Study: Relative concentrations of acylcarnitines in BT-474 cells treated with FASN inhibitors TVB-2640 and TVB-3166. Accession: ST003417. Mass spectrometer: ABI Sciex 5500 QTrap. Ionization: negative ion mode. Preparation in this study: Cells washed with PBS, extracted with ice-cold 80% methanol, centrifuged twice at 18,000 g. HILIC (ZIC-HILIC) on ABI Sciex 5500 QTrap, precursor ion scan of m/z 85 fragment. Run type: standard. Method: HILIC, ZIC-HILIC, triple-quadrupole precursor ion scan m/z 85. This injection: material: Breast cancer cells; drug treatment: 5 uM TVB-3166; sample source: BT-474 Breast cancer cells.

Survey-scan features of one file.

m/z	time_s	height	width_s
253.217	55	3.0e3	12
269.249	82	1.1e4	18
255.230	83	1.7e5	15
227.202	83	1.8e4	12
253.217	84	2.3e4	17
78.960	94	1.7e3	6
78.960	95	9.0e2	12
78.960	96	1.3e3	6
93.035	97	7.6e4	4
88.052	97	6.3e4	6
253.217	114	2.9e3	6
93.035	168	7.0e5	4
195.045	168	4.0e5	4
88.052	169	7.1e5	3
78.960	169	4.2e3	8
78.960	169	2.8e3	8
73.030	170	6.7e5	4
78.960	170	3.1e3	5
71.014	172	7.0e5	6
87.009	172	4.7e5	6
78.960	183	8.2e2	7
59.014	187	5.6e5	120
78.960	191	6.0e2	6
78.960	193	6.7e2	14
44.998	197	7.0e5	121
78.960	219	3.7e2	7
147.045	227	7.0e4	16
78.960	228	4.8e2	7
78.960	262	2.2e2	8
78.960	266	1.1e4	4
78.960	268	2.4e4	3
408.011	269	2.7e3	3
78.960	274	6.2e4	10
408.011	276	5.1e3	9
120.012	287	3.8e4	23
408.011	292	2.0e2	6
78.960	297	3.2e2	5
87.009	323	4.0e3	22
78.960	324	2.9e3	4
78.960	328	3.5e3	5
